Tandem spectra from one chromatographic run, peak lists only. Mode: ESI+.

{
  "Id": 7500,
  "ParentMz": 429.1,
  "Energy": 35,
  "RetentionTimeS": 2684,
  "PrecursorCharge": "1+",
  "ions": [[410.9,999],[308.1,331],[345.8,315],[355.0,311],[223.0,295],[375.0,273],[340.1,252],[183.9,207],[419.4,132],[420.1,129],[263.0,100],[307.1,94],[188.9,86],[411.7,75],[264.1,72],[393.3,71],[355.9,67],[346.7,66],[265.0,64],[367.0,63],[289.2,54],[369.1,47],[341.2,36],[231.0,33],[205.0,32]]
}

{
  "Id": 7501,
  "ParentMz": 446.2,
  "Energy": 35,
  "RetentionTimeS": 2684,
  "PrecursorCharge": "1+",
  "ions": [[410.9,999],[223.1,458],[375.2,420],[428.9,241],[307.1,218],[428.0,168],[381.2,137],[265.0,133],[289.0,117],[393.0,104],[291.6,98],[292.3,88],[381.9,78],[271.0,72],[189.0,71],[177.0,61],[437.0,55],[205.2,50],[261.1,48],[348.9,45],[401.3,44],[231.1,44],[372.6,42],[357.0,40],[229.0,37],[329.4,31]]
}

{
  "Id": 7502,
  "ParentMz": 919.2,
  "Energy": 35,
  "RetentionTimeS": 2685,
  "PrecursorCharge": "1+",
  "ions": [[287.0,999],[288.1,177]]
}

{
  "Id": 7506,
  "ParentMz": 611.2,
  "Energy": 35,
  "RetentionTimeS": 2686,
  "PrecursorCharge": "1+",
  "ions": [[593.2,999],[557.0,477],[592.4,420],[577.9,276],[411.0,274],[287.1,247],[369.0,226],[583.8,222],[435.2,212],[552.7,206],[574.5,204],[416.4,166],[497.2,154],[465.1,153],[219.2,151],[278.8,146],[327.1,146],[346.1,142],[181.3,142],[303.2,140],[575.1,136],[407.1,135],[345.1,116],[295.1,112],[595.1,112],[538.7,105],[513.6,102],[431.2,91]]
}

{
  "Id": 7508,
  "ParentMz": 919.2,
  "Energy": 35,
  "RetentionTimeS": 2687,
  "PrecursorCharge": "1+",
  "ions": [[287.0,999],[288.1,264],[827.7,51]]
}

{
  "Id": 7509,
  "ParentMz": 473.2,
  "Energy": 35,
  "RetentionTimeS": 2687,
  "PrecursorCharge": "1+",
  "ions": [[225.1,999],[429.3,869],[455.1,742],[207.0,512],[343.5,408],[398.1,320],[411.1,237],[401.1,234],[313.4,220],[166.2,185],[239.1,179],[300.3,175],[335.2,171],[293.2,167],[177.0,160],[296.3,156],[353.5,153],[297.3,149],[215.1,144],[203.0,141],[138.8,141],[309.3,138],[180.0,130],[260.9,125],[179.1,115],[289.4,112],[322.9,108],[437.3,101]]
}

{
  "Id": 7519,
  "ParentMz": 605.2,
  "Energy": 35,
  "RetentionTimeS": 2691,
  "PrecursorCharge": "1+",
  "ions": [[357.1,999],[339.1,206],[587.0,143],[321.2,52],[557.1,49],[307.1,41],[325.1,33],[297.1,33]]
}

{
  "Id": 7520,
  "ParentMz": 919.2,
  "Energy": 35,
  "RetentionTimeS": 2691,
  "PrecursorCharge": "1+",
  "ions": [[287.1,999]]
}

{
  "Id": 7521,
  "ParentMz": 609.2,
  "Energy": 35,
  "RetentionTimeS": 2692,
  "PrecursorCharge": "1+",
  "ions": [[591.0,999],[573.2,242],[219.2,130],[426.4,114],[565.3,112],[440.0,103],[579.5,90],[341.1,87],[415.4,84],[530.2,84],[310.0,84],[455.4,83],[523.3,83],[327.1,81],[437.0,79],[299.4,78],[451.4,77],[489.3,71],[535.1,68],[414.3,60],[599.9,54],[563.2,54],[528.9,51],[271.3,50],[315.3,50],[416.3,48],[191.1,47],[294.2,44]]
}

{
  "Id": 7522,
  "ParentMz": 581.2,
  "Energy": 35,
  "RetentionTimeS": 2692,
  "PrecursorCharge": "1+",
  "ions": [[287.1,999],[420.0,251],[288.0,238],[419.0,130],[418.1,92],[435.0,92],[435.9,77],[274.2,74],[402.0,74],[273.1,74],[564.1,65],[545.9,60],[460.1,42],[417.1,38],[527.9,33],[404.1,33],[459.1,31]]
}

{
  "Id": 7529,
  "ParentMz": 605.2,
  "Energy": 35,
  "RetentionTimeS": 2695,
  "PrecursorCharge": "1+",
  "ions": [[357.1,999],[339.2,215],[587.2,64],[325.0,55],[557.1,55],[321.2,46],[187.0,46],[307.1,44],[574.9,44],[586.2,43],[569.3,33]]
}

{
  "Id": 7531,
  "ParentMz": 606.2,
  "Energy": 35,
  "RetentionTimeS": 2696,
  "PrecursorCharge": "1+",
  "ions": [[358.1,999],[357.0,520],[340.3,241],[588.0,234],[576.0,97],[544.3,95],[321.8,81],[558.4,77],[339.3,71],[459.0,63],[326.0,56],[570.3,49],[475.4,43],[307.3,38],[308.2,37],[562.3,33],[332.2,33],[280.1,33],[467.0,30]]
}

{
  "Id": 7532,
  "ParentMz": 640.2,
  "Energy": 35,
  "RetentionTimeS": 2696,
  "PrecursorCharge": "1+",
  "ions": [[604.8,999],[357.1,227],[622.3,87],[623.0,45],[371.4,39],[378.1,36],[460.6,32],[575.2,32]]
}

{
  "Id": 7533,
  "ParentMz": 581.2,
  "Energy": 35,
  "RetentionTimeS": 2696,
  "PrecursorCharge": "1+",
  "ions": [[287.1,999],[420.1,321],[419.1,251],[288.2,146],[418.2,129],[435.0,115],[273.2,115],[435.9,112],[417.1,93],[274.1,81],[546.1,64],[402.2,58],[401.1,58],[315.1,53],[562.8,50],[564.3,49],[404.4,47],[459.9,46],[545.3,45],[443.2,44],[316.0,43],[563.4,34],[462.0,33],[528.1,32]]
}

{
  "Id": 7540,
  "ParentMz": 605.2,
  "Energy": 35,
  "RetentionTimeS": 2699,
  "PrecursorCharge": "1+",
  "ions": [[357.1,999],[339.2,230],[307.1,65],[321.1,62],[557.1,57],[587.1,51],[187.0,37],[543.2,32]]
}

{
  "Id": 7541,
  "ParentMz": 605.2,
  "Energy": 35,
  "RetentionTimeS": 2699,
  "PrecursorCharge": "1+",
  "ions": [[358.2,999],[357.2,390],[587.6,163],[339.2,101],[557.9,85],[340.2,85],[322.2,84],[570.0,80],[203.2,64],[546.0,56],[433.0,54],[352.4,53],[588.4,52],[533.1,41],[246.9,41],[296.1,39],[187.2,36],[423.2,34],[516.0,31],[503.2,31]]
}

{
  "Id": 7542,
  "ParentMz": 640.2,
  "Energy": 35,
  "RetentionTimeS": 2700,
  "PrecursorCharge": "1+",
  "ions": [[604.9,999],[357.1,324],[622.1,45],[339.1,39]]
}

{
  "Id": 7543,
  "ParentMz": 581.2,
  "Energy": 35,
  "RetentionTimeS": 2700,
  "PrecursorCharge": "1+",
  "ions": [[287.0,999],[420.1,240],[288.0,195],[419.1,147],[435.0,135],[435.9,120],[418.1,85],[402.1,84],[274.2,84],[417.1,76],[528.2,68],[273.2,67],[546.0,67],[564.1,64],[460.0,52],[401.1,49],[563.0,42],[545.1,40],[384.1,35]]
}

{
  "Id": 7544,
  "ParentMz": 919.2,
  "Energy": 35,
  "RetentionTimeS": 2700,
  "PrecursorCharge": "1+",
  "ions": [[287.0,999]]
}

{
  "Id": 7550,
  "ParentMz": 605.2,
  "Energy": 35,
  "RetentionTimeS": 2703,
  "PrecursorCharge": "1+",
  "ions": [[358.1,999],[357.0,350],[588.2,280],[340.3,136],[570.0,130],[433.3,109],[558.1,96],[339.5,79],[475.1,62],[308.1,60],[574.1,54],[459.4,43],[522.5,41],[587.4,34]]
}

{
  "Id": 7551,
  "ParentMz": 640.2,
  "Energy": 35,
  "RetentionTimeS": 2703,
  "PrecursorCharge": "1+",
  "ions": [[604.9,999],[357.2,364],[511.3,40],[554.8,38],[339.1,36],[622.4,34],[557.1,30]]
}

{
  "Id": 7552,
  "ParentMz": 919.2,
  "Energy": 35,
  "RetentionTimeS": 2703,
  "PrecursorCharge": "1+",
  "ions": [[287.0,999]]
}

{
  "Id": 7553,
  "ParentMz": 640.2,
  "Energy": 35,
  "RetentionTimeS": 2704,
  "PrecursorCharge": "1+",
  "ions": [[605.9,999],[576.1,374],[597.4,256],[623.2,223],[494.0,186],[625.6,143],[358.3,133],[422.7,127],[389.1,117],[357.7,110],[621.1,105],[560.4,101],[325.0,96],[277.9,87],[567.1,83],[231.1,70],[207.1,65],[632.5,60],[475.3,58],[368.5,56],[437.9,56],[367.9,49],[467.4,47],[622.3,45],[574.0,40],[339.3,39],[535.2,34],[347.2,33]]
}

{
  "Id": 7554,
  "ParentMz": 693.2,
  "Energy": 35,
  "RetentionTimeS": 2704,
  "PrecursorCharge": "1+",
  "ions": [[675.1,999],[500.8,933],[649.3,845],[647.1,539],[676.5,512],[338.6,473],[617.7,321],[339.4,270],[648.4,257],[642.8,167],[674.1,140],[561.4,130],[354.8,129],[607.1,129],[619.2,111],[656.7,91],[663.6,82],[320.7,77],[660.5,73],[302.8,68],[517.4,68],[556.2,67],[486.3,64],[525.4,64],[610.2,60],[606.1,55],[611.6,54],[604.4,51]]
}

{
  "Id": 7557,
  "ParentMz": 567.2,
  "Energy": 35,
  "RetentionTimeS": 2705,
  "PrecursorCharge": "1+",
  "ions": [[401.2,999],[548.8,751],[549.5,365],[531.0,303],[513.1,293],[301.0,272],[523.3,245],[318.9,158],[343.0,119],[325.1,106],[385.1,102],[409.2,84],[382.8,58],[547.1,56],[494.7,52],[490.9,50],[367.3,49],[554.7,49],[517.0,48],[195.0,43],[234.6,42],[413.2,42],[265.3,41],[519.2,39],[249.2,36],[373.1,35],[423.3,34],[463.5,32]]
}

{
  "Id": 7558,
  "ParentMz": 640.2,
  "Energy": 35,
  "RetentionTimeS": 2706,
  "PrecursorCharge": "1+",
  "ions": [[606.0,999],[605.2,268],[358.1,208],[623.0,164],[478.3,157],[357.2,151],[389.1,124],[621.9,120],[308.2,117],[597.4,99],[249.1,87],[479.0,80],[465.6,70],[598.5,65],[367.3,58],[600.1,52],[295.1,51],[409.0,50],[578.0,49],[334.0,48],[461.0,48],[488.9,48],[631.8,47],[399.8,45],[575.0,45],[413.9,44],[544.0,43],[314.9,38]]
}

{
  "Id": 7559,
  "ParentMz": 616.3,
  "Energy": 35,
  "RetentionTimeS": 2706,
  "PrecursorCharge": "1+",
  "ions": [[469.2,999],[487.2,907],[541.3,256],[451.2,249],[598.2,221],[309.2,69],[470.1,61]]
}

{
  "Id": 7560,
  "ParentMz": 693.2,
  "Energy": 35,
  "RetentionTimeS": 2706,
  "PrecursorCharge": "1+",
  "ions": [[339.0,999],[649.2,948],[500.7,912],[675.1,890],[648.2,533],[647.0,335],[545.6,179],[455.9,178],[540.2,148],[674.2,147],[663.9,140],[320.9,117],[519.9,100],[306.0,97],[483.1,95],[381.1,95],[444.3,93],[547.1,92],[247.1,91],[537.4,90],[206.9,87],[620.6,85],[324.9,83],[425.2,72],[391.5,70],[500.1,70],[557.1,70],[490.4,67]]
}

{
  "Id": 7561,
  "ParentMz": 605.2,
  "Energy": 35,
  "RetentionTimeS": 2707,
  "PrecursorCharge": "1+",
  "ions": [[589.1,999],[359.1,655],[357.0,455],[576.1,395],[571.2,371],[358.1,357],[535.1,283],[587.0,257],[461.2,257],[188.1,237],[340.3,223],[341.2,201],[477.9,185],[353.5,177],[543.7,175],[575.2,165],[307.2,143],[588.1,134],[523.3,132],[561.1,129],[344.2,127],[224.1,127],[355.5,124],[459.4,116],[434.5,116],[322.9,114],[572.8,103],[254.1,100]]
}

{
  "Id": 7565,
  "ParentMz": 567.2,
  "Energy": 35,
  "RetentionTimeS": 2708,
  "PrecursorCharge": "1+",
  "ions": [[401.1,999],[549.2,813],[343.1,287],[301.1,229],[513.0,189],[383.1,169],[530.9,154],[548.4,104],[521.0,97],[367.2,90],[176.9,87],[523.5,81],[325.1,57],[554.8,56],[555.6,55],[480.7,47],[404.9,47],[187.0,46],[361.1,40],[543.7,40],[463.2,40],[437.4,34]]
}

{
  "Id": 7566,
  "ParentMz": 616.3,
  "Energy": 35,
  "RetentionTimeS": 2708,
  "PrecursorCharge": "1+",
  "ions": [[469.2,999],[487.2,856],[541.2,294],[451.1,192],[598.2,161],[470.1,72],[309.1,67]]
}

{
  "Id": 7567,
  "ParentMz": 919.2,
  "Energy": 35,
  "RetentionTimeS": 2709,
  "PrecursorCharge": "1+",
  "ions": [[287.0,999],[288.0,188]]
}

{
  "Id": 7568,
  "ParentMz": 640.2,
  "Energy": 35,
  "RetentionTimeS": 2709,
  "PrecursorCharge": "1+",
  "ions": [[605.9,999],[597.2,484],[358.2,213],[623.3,143],[621.2,134],[357.2,119],[632.4,116],[507.2,113],[479.1,112],[389.2,105],[473.4,100],[624.4,88],[494.3,87],[583.3,79],[361.9,76],[519.8,68],[576.0,65],[442.4,59],[603.7,56],[538.5,54],[225.0,54],[202.8,51],[303.0,51],[375.0,51],[619.3,45],[526.9,44],[433.1,39],[415.4,39]]
}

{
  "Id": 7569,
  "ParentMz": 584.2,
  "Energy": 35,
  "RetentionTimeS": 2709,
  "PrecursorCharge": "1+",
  "ions": [[566.5,999],[548.8,750],[565.1,308],[567.2,279],[406.2,235],[289.0,174],[547.3,169],[520.7,164],[455.2,164],[287.7,158],[418.3,154],[436.5,148],[325.2,145],[356.4,115],[387.0,113],[502.0,108],[526.0,98],[509.1,92],[219.2,79],[286.5,73],[555.3,72],[318.9,69],[568.5,64],[480.2,64],[366.8,62],[494.9,62],[540.4,57],[485.9,56]]
}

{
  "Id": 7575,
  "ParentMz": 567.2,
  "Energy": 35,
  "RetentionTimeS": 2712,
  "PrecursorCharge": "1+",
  "ions": [[401.2,999],[549.1,668],[513.1,208],[383.1,163],[530.8,146],[343.1,136],[325.3,84],[319.0,75],[300.9,68],[409.1,65],[317.8,60],[367.3,50],[547.4,41],[522.0,36],[555.5,35],[365.1,35],[361.2,33],[421.1,32],[495.1,32],[523.4,32],[219.2,32],[503.3,31]]
}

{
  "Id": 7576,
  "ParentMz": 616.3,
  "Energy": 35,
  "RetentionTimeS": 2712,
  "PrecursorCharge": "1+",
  "ions": [[469.3,999],[487.3,864],[541.2,296],[451.2,165],[598.2,157],[309.2,64],[470.3,48],[291.3,36]]
}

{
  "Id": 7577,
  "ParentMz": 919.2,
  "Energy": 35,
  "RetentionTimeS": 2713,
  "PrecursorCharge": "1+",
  "ions": [[287.1,999],[288.1,259]]
}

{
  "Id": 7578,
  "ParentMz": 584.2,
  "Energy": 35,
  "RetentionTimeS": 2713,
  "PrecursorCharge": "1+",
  "ions": [[566.3,999],[567.1,653],[549.0,264],[548.2,242],[565.3,187],[490.1,163],[405.4,118],[404.4,117],[406.3,117],[289.0,106],[455.2,100],[311.2,98],[443.3,98],[546.2,88],[388.2,87],[401.0,84],[469.2,76],[465.3,76],[530.7,76],[392.0,75],[210.9,73],[524.2,73],[520.3,71],[319.0,70],[539.0,70],[504.0,63],[366.8,63],[285.4,62]]
}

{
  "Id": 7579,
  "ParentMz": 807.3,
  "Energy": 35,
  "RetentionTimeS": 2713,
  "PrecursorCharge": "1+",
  "ions": [[709.1,999],[691.5,837],[731.9,584],[660.3,570],[619.5,472],[768.7,450],[789.1,446],[746.3,421],[645.0,326],[505.1,288],[627.0,275],[666.3,251],[237.1,231],[669.6,209],[762.3,196],[531.5,162],[395.3,159],[589.9,106],[552.9,87]]
}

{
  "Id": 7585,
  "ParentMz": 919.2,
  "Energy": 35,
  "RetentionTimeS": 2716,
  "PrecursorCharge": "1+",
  "ions": [[287.0,999],[288.0,163]]
}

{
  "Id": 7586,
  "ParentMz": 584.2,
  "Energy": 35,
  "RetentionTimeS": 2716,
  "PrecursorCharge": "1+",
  "ions": [[566.2,999],[549.0,818],[567.0,777],[406.3,312],[565.1,274],[343.1,237],[428.4,205],[501.8,143],[540.1,138],[539.3,133],[299.2,131],[286.2,120],[483.5,117],[301.2,100],[517.2,99],[347.3,94],[381.2,92],[459.6,85],[479.6,79],[307.0,78],[288.1,75],[454.9,74],[310.3,74],[289.1,72],[584.4,72],[401.3,72],[421.3,67],[443.3,66]]
}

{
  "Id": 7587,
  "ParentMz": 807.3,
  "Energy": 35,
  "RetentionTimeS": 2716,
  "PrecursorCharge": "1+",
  "ions": [[789.2,999],[763.4,461],[771.4,455],[778.8,380],[708.8,364],[710.5,333],[762.4,306],[588.9,294],[475.3,232],[638.1,224],[721.3,208],[509.4,165],[788.3,137],[523.6,130],[726.4,115],[294.3,114],[775.3,99],[650.7,99],[661.2,83],[543.2,75]]
}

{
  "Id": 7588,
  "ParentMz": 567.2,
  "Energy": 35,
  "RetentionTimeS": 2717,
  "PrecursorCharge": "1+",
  "ions": [[550.0,999],[402.2,634],[401.0,350],[546.2,333],[274.8,313],[318.3,286],[523.4,270],[384.1,227],[319.4,206],[517.2,199],[550.7,190],[381.3,171],[463.1,161],[476.9,152],[301.7,140],[343.0,132],[494.8,119],[179.1,119],[300.1,115],[491.3,105],[514.4,100],[486.3,95],[211.1,91],[419.9,81],[456.6,78],[533.0,78],[383.2,77],[231.4,71]]
}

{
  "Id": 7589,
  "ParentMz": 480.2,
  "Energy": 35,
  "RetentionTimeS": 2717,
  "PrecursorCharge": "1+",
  "ions": [[315.1,999],[351.2,640],[333.0,353],[219.0,123],[405.3,83],[462.4,82]]
}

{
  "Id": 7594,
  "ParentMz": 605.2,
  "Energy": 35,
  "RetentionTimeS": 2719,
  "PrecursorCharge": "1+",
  "ions": [[357.1,999],[443.1,217],[339.1,107],[195.0,82],[587.2,78],[475.2,57],[586.1,56],[561.3,45],[279.2,40],[457.6,33],[458.3,33],[529.4,30]]
}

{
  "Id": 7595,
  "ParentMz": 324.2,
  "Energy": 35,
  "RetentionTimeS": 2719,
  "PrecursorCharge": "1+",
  "ions": [[268.1,999],[306.0,40],[212.1,33]]
}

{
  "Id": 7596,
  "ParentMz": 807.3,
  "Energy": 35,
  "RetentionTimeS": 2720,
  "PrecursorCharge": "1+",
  "ions": [[379.7,999],[789.3,781],[754.8,688],[788.5,575],[763.5,542],[656.9,524],[771.3,460],[537.9,416],[239.3,359],[758.9,348],[681.5,332],[563.3,316],[790.7,303],[608.9,285],[704.2,216],[602.5,196],[499.6,183]]
}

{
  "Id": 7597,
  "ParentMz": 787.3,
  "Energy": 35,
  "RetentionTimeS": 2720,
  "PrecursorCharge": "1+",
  "ions": [[287.0,999],[734.2,247],[577.2,155],[768.5,137],[762.9,116],[449.2,104],[482.5,103],[666.4,98],[582.5,97],[313.1,94],[405.2,88],[605.1,82],[673.3,78],[601.5,76],[583.5,73],[742.8,71],[461.5,70],[743.5,68],[394.5,65],[483.7,54],[751.7,53],[720.4,49],[640.7,40],[596.3,40],[769.7,39],[502.2,38],[591.5,34]]
}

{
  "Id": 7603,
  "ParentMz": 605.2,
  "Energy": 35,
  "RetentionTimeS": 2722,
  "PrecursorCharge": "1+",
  "ions": [[357.3,999],[443.1,990],[195.0,299],[356.7,275],[457.3,233],[339.1,229],[587.2,197],[311.2,165],[586.4,128],[439.3,121],[297.4,115],[475.4,109],[560.3,108],[561.1,97],[320.9,71],[440.2,61],[559.2,47],[351.1,45],[470.5,43],[498.9,41],[458.0,40],[506.2,37],[529.7,36],[542.6,36],[518.6,36],[575.1,35]]
}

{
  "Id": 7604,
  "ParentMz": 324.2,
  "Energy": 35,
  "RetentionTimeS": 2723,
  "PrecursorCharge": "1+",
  "ions": [[268.1,999]]
}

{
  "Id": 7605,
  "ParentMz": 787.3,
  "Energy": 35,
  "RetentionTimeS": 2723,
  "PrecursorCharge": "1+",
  "ions": [[287.1,999],[756.6,644],[769.0,299],[536.8,295],[768.4,263],[662.8,225],[540.0,146],[667.0,137],[507.1,123],[751.3,119],[582.6,106],[551.5,82],[733.0,82],[611.3,82],[629.3,76],[334.6,75],[766.9,65],[741.9,65],[476.3,63],[624.3,61],[434.9,51],[423.1,49],[438.6,49],[619.6,49],[513.0,49],[378.2,46],[664.9,40],[753.6,39]]
}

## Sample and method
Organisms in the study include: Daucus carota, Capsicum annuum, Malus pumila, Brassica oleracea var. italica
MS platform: LTQ-FT (Thermo Fisher Scientific)
Sample: tissue: root; organism: Daucus carota; isolate: KDRI2022_SE62_KP004
Title: LC-MS analysis of 15 vegetables and fruits
